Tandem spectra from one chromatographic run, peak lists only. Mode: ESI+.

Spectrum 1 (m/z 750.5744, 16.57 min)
peak_mz,I(rel)
626.5826,999
146.9807,899
184.0723,159
750.5728,140
364.3570,86
586.5911,55
95.0845,48
69.0694,40
67.0539,39
264.2681,39
93.0690,33
81.0693,32
55.0539,31
79.0537,29
83.0848,26
86.0957,24
57.0696,23
71.0851,21
457.1915,20

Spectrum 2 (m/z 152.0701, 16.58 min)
peak_mz,I(rel)
110.0594,999
152.0704,826
124.0749,575
106.0644,474
134.0592,433
80.0488,390
79.0536,361
96.0801,314
107.0485,283
96.0438,258
108.0435,252
94.0645,244
92.0243,220
82.0644,196
65.0381,181
124.0384,178
87.9552,174
95.0483,159
56.0104,150
109.0516,145
95.0596,132
81.0568,127
81.0331,126
122.0594,125
53.0383,125
124.0210,122
67.0539,122
68.0491,114
120.0441,105
56.0494,97
110.0349,93
108.0803,89
104.9629,89
124.0844,85
70.0647,83
55.0540,75

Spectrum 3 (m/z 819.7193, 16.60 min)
peak_mz,I(rel)
184.0726,999
86.0957,148
185.0758,131
124.9991,87
60.0803,30
186.0772,20

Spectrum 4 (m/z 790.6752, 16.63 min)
peak_mz,I(rel)
184.0726,999
185.0759,164
86.0957,151
186.0771,124
124.9991,80
60.0803,37
87.0992,21

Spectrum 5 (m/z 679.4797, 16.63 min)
peak_mz,I(rel)
339.2193,999
321.2087,533
313.2036,303
184.0723,197
331.2139,156
413.2666,120
377.2349,106
295.1930,72
357.2300,69
353.2348,64
633.4716,52
395.2460,52
81.0693,49
98.9746,46
95.0852,40
56.9644,36
67.0538,35
69.0693,35
109.1001,25
116.9849,24
321.1660,24
79.0535,23
83.0850,23
135.1157,23
55.0539,23
86.0959,23
107.0853,21

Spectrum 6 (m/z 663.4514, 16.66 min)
peak_mz,I(rel)
495.2635,999
439.2009,708
383.1393,454
551.3263,419
57.0693,197
327.0762,197
161.0281,184
184.0715,134
607.3871,122
371.2626,99
323.2407,91
341.2537,70
379.2676,57
333.2465,56
95.0844,48
425.2745,40
71.0848,36
328.0652,32
55.0278,32
87.9313,31
53.0593,29
72.9244,28

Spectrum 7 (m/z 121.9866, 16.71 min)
peak_mz,I(rel)
57.9344,999
107.9708,154
94.0644,74
59.9400,62
79.0535,48
107.0722,40
53.0382,27
67.0537,25
80.0488,24
93.0566,21
95.0483,20

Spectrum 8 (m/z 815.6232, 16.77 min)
peak_mz,I(rel)
184.0726,999
86.0958,134
185.0759,128
124.9991,79
186.0771,63
60.0803,28

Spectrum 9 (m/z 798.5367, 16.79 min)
peak_mz,I(rel)
184.0726,999
86.0958,170
185.0759,154
124.9991,91
120.9654,45
60.0803,33
186.0772,30
104.1064,21
164.0078,21

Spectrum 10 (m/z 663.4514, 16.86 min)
peak_mz,I(rel)
495.2647,999
439.2018,727
551.3271,529
383.1395,490
327.0769,269
57.0695,171
184.0731,127
607.3881,113
208.7702,52

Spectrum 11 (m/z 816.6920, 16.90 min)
peak_mz,I(rel)
184.0726,999
185.0759,278
186.0770,183
86.0957,168
124.9990,100
87.0991,42
60.0803,39
187.0799,32

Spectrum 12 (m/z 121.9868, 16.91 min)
peak_mz,I(rel)
57.9343,999
107.9707,161
94.0643,61
59.9400,58
79.0535,41
107.0721,35
53.0382,32
80.0487,31
67.0536,28
95.0484,26
58.9420,20

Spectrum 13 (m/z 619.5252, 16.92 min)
peak_mz,I(rel)
619.5244,999
184.0729,129
83.0850,92
57.0696,77
341.3058,58
119.0855,58
97.1005,55
363.2880,51
113.9802,40

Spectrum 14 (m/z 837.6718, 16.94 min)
peak_mz,I(rel)
184.0726,999
86.0958,128
185.0760,116
124.9991,78
60.0803,30

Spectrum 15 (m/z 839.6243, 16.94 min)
peak_mz,I(rel)
184.0726,999
185.0759,296
86.0957,195
186.0771,161
124.9991,97
60.0803,47
87.0992,39
71.0724,22

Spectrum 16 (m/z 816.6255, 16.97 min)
peak_mz,I(rel)
184.0726,999
185.0759,260
186.0770,165
86.0957,160
124.9990,102
60.0804,36
87.0991,30
104.1063,23

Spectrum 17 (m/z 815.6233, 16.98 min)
peak_mz,I(rel)
184.0726,999
185.0759,205
86.0957,145
186.0770,93
124.9990,77
60.0803,31
87.0991,24

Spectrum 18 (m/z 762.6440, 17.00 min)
peak_mz,I(rel)
184.0726,999
185.0759,314
186.0771,231
86.0957,151
236.1485,121
124.9990,93
87.0991,44
60.0803,38
498.3795,37
187.0801,22

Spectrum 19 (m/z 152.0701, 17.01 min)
peak_mz,I(rel)
110.0593,999
152.0703,744
124.0748,519
106.0644,479
134.0592,400
80.0489,343
79.0535,277
107.0485,266
82.0645,245
92.0243,230
96.0802,201
109.0513,192
65.0382,174
94.0644,168
96.0438,167
95.0595,164
108.0436,158
95.0486,139
55.0539,129
68.0491,129
67.0539,127
87.9549,127
56.0103,125
92.0492,124
124.0388,107
124.0215,99
108.0799,98
93.0565,95
110.0350,90
56.9419,86
81.0567,82
56.0490,81
123.0668,76
53.0381,75
120.0437,74
124.0846,71

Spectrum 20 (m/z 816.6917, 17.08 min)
peak_mz,I(rel)
184.0726,999
185.0759,255
86.0957,183
186.0772,155
124.9990,99
120.9653,90
164.0077,90
675.5318,48
146.9811,41
60.0803,40
87.0991,35
57.0694,25
81.0692,23
95.0848,22
67.0537,22
187.0806,20

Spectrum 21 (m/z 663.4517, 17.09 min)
peak_mz,I(rel)
495.2646,999
439.2020,658
383.1396,478
551.3275,414
327.0765,309
57.0695,222
184.0721,209
607.3888,156
79.8948,59
106.0728,53
50.0443,49

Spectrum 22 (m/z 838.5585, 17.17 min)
peak_mz,I(rel)
184.0726,999
86.0957,166
185.0759,128
124.9991,96
60.0803,38
57.0694,27
186.0767,24
87.0992,24
67.0537,21
85.1005,21

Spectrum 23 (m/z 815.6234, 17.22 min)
peak_mz,I(rel)
184.0726,999
185.0760,211
86.0957,167
186.0772,110
124.9991,92
60.0803,34
87.0992,28

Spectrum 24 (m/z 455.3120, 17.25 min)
peak_mz,I(rel)
455.3110,999
343.0551,117
57.0695,112
315.1560,75
171.0036,64
136.9295,62
399.1166,62
76.9272,60
82.0029,46
222.9128,43
92.0311,42

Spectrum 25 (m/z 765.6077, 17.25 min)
peak_mz,I(rel)
184.0727,999
185.0760,345
186.0772,287
86.0958,144
124.9991,85
345.2101,57
87.0992,43
187.0805,39
60.0803,34
477.2291,21

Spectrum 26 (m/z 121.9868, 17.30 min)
peak_mz,I(rel)
57.9344,999
107.9708,151
59.9401,65
94.0644,59
79.0536,39
107.0721,31
67.0537,30
75.9448,22
53.0382,22
80.0488,22
95.0485,21

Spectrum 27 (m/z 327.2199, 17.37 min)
peak_mz,I(rel)
313.2038,999
56.9644,291
295.1943,207
327.2193,58
57.0695,31
92.9852,22
95.0848,20

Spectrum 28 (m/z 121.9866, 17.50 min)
peak_mz,I(rel)
57.9344,999
107.9708,150
59.9401,57
89.9057,53
94.0645,51
67.0537,23
79.0536,22
95.0485,21
56.9644,21
80.0489,20
53.0382,20
58.9422,20

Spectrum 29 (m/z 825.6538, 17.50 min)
peak_mz,I(rel)
184.0726,999
86.0958,141
185.0759,123
124.9991,80
104.1063,32
60.0804,22
57.0695,21

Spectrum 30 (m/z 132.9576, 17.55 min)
peak_mz,I(rel)
105.0026,999
86.9921,847
68.9816,532
119.0182,214
123.0131,147
104.9071,89
101.0077,66
56.9418,61
91.0234,56
105.0692,36
72.9366,31
70.0646,28
58.9974,28
77.0078,23
73.0129,21

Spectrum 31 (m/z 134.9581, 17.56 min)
peak_mz,I(rel)
56.9644,999
70.9798,883
88.9901,373
107.0003,156
84.9590,116
58.9422,42
74.9748,31
121.0158,29
79.0536,22
57.9344,21

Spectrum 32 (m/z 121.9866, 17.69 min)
peak_mz,I(rel)
57.9343,999
107.9708,150
94.0644,83
59.9400,76
67.0537,37
53.0382,30
95.0483,29
80.0488,27
56.9644,26
89.9057,24
79.0536,23
121.9864,21
96.0438,20

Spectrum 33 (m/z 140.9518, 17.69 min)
peak_mz,I(rel)
113.0181,999
127.0337,279
99.0025,223
111.0225,101
115.0535,84
80.9921,64
97.0069,60
60.9861,57
78.9964,51
95.0076,48
56.9644,45
125.0380,43
67.0537,42
93.0122,31
53.0382,25
82.9462,24
81.0329,23
95.0485,21

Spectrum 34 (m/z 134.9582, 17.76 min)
peak_mz,I(rel)
56.9644,999
84.9591,785
70.9798,685
88.9901,347
107.0003,208
102.9695,98
58.9422,64
79.0536,60
97.0069,53
95.0485,38
111.0226,34
121.0157,33
93.0692,32
91.0536,31
125.0108,27
78.9965,24
57.9344,23
74.9748,22
107.0848,20

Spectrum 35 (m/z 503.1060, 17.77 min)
peak_mz,I(rel)
300.0615,999
167.0546,839
299.0609,738
73.0462,402
91.0567,401
149.0441,384
345.9764,318
168.0554,281
416.0353,259
344.9758,220
150.0446,138
282.0526,136
239.0948,128
240.0945,126
281.0509,113
360.0280,113
265.2720,92
359.0305,81
264.2671,66
284.0303,63
237.7444,48
415.0341,47
109.1009,46
176.9202,44
55.0535,41

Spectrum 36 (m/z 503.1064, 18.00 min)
peak_mz,I(rel)
300.0613,999
167.0546,979
299.0609,890
91.0567,497
149.0440,492
73.0463,472
345.9760,459
168.0549,345
344.9752,230
416.0371,199
282.0510,159
239.0945,150
360.0284,107
281.0513,104
150.0448,103
359.0257,96
264.2665,83
265.2696,81
240.0950,73
92.0563,67
472.3453,59
253.8324,57
379.9160,54

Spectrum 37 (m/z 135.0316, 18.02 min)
peak_mz,I(rel)
84.9591,999
56.9644,422
102.9695,128
70.9797,68
88.9899,58
107.0002,55
79.0537,47
97.0070,32
93.0692,28
95.0485,25
58.9422,23
120.9800,22
91.0536,21

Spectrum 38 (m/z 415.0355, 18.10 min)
peak_mz,I(rel)
344.9755,999
91.0566,945
73.0461,699
313.2035,192
415.0354,188
331.2142,101
326.9663,90
295.1960,43
61.0099,35
167.0543,32
345.0237,31
149.0429,27
399.0007,24
205.2521,22
109.0667,21
62.9892,21

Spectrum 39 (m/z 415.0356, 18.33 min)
peak_mz,I(rel)
344.9751,999
91.0565,981
73.0461,718
415.0348,223
313.2037,182
331.2148,95
326.9657,89
295.1931,34
167.0539,27
345.0463,21

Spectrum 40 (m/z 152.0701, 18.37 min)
peak_mz,I(rel)
110.0593,999
152.0700,937
124.0749,695
106.0643,680
80.0488,631
134.0592,493
79.0536,489
108.0436,403
55.9340,396
96.0801,353
96.0437,313
107.0484,217
94.0644,209
82.0644,208
101.9492,201
124.0386,197
95.0484,194
109.0515,184
68.0489,173
95.0597,173
53.0382,167
67.0536,139
55.0538,128
65.0381,121
81.0567,102
122.0596,96
81.0332,95
124.0851,94
56.0492,93
92.0489,92
124.0211,91
93.0566,90
112.0388,90
119.9592,89
106.0035,86
69.0695,84

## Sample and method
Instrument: Orbitrap Fusion Lumos
Study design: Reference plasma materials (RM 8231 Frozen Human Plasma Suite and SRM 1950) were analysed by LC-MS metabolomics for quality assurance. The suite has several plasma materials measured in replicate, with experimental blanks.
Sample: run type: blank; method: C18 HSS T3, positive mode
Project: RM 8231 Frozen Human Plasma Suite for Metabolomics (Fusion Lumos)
